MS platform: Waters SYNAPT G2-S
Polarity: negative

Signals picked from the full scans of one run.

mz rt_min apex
269.123 1.11 7.6e4
354.078 1.11 6.2e3
317.048 1.11 6.0e3
147.029 1.13 2.5e4
245.112 1.13 1.2e4
481.063 1.13 8.2e3
117.018 1.13 7.0e3
174.076 1.13 7.0e3
344.036 1.13 4.8e3
303.026 1.15 2.5e4
142.050 1.15 4.9e3
263.021 1.17 3.5e4
524.105 1.17 9.6e3
250.056 1.17 7.0e3
346.052 1.19 7.2e3
507.128 1.19 5.1e3
359.069 1.20 2.9e4
245.112 1.20 1.2e4
192.980 1.20 1.0e4
301.101 1.20 5.5e3
265.117 1.22 1.3e5
381.009 1.22 5.6e4
440.077 1.22 1.1e4
205.034 1.22 9.3e3
301.053 1.22 8.3e3
125.024 1.22 6.3e3
319.063 1.22 5.6e3
289.053 1.24 6.7e3
308.078 1.25 4.9e3
279.993 1.27 3.1e5
324.069 1.27 2.2e5
161.044 1.27 5.2e4
649.141 1.27 4.7e4
200.001 1.27 2.5e4
113.024 1.27 1.2e4
175.023 1.27 1.1e4
244.996 1.27 8.5e3
143.034 1.27 7.1e3
263.075 1.27 6.7e3
424.032 1.29 6.6e4
218.995 1.29 8.5e3
267.071 1.33 3.0e4
173.008 1.33 1.0e4
282.082 1.33 7.6e3
129.019 1.33 6.2e3
328.042 1.35 2.4e4
275.021 1.35 1.1e4
174.076 1.35 8.5e3
204.980 1.37 1.9e5
188.001 1.37 7.4e4
319.064 1.39 5.0e4
125.024 1.39 1.8e4
279.993 1.39 8.2e3
234.990 1.40 6.7e3
205.034 1.40 5.1e3
358.074 1.40 4.9e3
215.102 1.42 4.8e4
173.092 1.42 6.3e3
395.024 1.44 3.0e4
182.045 1.44 1.2e4
138.055 1.44 6.7e3
413.104 1.44 5.8e3
218.995 1.45 5.0e3
174.076 1.47 6.3e3
216.086 1.47 5.1e3
340.064 1.47 4.5e3
463.103 1.50 8.5e4
204.980 1.50 4.9e4
237.089 1.50 9.4e3
329.084 1.50 9.3e3
194.048 1.50 8.9e3
125.024 1.50 5.9e3
289.053 1.52 7.5e3
230.113 1.53 2.5e4
277.000 1.53 1.1e4
187.108 1.53 8.3e3
142.050 1.53 6.0e3
120.012 1.53 5.2e3
258.990 1.55 1.1e5
191.019 1.55 5.8e3
280.971 1.55 5.0e3
187.006 1.55 4.7e3
238.020 1.55 4.7e3
218.995 1.57 4.4e4
162.022 1.57 4.9e3
338.088 1.59 6.6e3
202.071 1.60 5.2e4
325.104 1.60 1.9e4
211.036 1.60 1.1e4
315.069 1.60 6.9e3
246.990 1.60 4.8e3
283.066 1.62 6.4e4
336.069 1.62 1.4e4
263.021 1.62 6.2e3
218.995 1.64 4.5e4
147.066 1.64 2.1e4
270.107 1.64 7.0e3
253.081 1.64 4.7e3
139.039 1.64 4.5e3
111.008 1.65 1.1e4
205.034 1.65 1.0e4
264.053 1.65 8.7e3
191.001 1.65 4.5e3
301.054 1.68 7.1e5
215.102 1.68 3.2e4
604.115 1.68 1.4e4
137.024 1.68 5.1e3
381.009 1.70 3.8e5
204.980 1.70 4.6e4
203.001 1.70 3.6e4
232.974 1.70 2.0e4
331.063 1.70 1.5e4
125.024 1.70 1.3e4
283.138 1.70 5.6e3
191.055 1.70 5.4e3
409.039 1.72 6.0e3
173.044 1.72 5.8e3
113.024 1.73 2.7e4
175.024 1.73 1.2e4
246.990 1.73 1.2e4
249.060 1.73 1.0e4
305.079 1.73 6.1e3
263.021 1.75 1.5e5
381.061 1.75 3.2e4
477.119 1.75 2.6e4
201.009 1.75 1.8e4
249.006 1.75 9.6e3
204.029 1.75 6.8e3
230.995 1.75 5.6e3
183.065 1.75 4.6e3
343.064 1.75 4.5e3
229.118 1.77 2.9e4
259.128 1.77 1.7e4
220.975 1.77 1.6e4
309.107 1.77 1.2e4
188.092 1.77 9.5e3
183.029 1.77 8.4e3
247.026 1.77 8.1e3
359.058 1.77 6.6e3
329.048 1.77 5.1e3
162.022 1.77 4.5e3
365.014 1.79 2.1e5
188.985 1.79 3.4e4
248.004 1.79 3.1e4
220.063 1.79 2.5e4
477.082 1.79 2.0e4
274.000 1.79 1.9e4
161.044 1.79 1.8e4
401.104 1.79 1.7e4
285.059 1.79 1.1e4
295.127 1.80 1.2e5
255.049 1.80 3.0e4
144.066 1.80 2.2e4
214.070 1.80 2.1e4
287.122 1.80 1.9e4
179.034 1.80 6.5e3
394.130 1.80 6.0e3
277.036 1.80 5.8e3
271.127 1.80 5.3e3
218.102 1.82 1.5e5
357.079 1.82 1.2e5
232.974 1.82 1.1e5
324.090 1.82 3.0e4
263.075 1.82 2.8e4
153.018 1.82 2.4e4
137.024 1.82 1.5e4
258.042 1.82 6.2e3
389.068 1.82 5.0e3
165.031 1.82 4.6e3
233.011 1.84 1.1e5
315.069 1.84 8.3e4
218.995 1.84 5.1e4
227.995 1.84 1.4e4
277.000 1.84 7.1e3
153.055 1.84 7.0e3
200.001 1.84 6.6e3
279.106 1.84 6.1e3
128.035 1.84 5.4e3
355.063 1.84 4.7e3
261.006 1.87 4.7e5
246.990 1.87 4.5e5
167.034 1.87 6.6e4
303.069 1.87 3.3e4
203.001 1.87 2.1e4
152.011 1.87 1.1e4
123.045 1.87 1.1e4
245.011 1.87 9.3e3
181.050 1.87 7.7e3
208.063 1.87 7.0e3
328.064 1.87 4.6e3
308.078 1.88 2.9e4
137.060 1.88 1.8e4
219.012 1.88 1.2e4
230.995 1.90 2.0e6
204.980 1.90 8.0e5
151.039 1.90 1.2e5
125.024 1.90 6.9e4
232.993 1.90 6.1e4
204.029 1.90 3.1e4
160.040 1.90 2.8e4
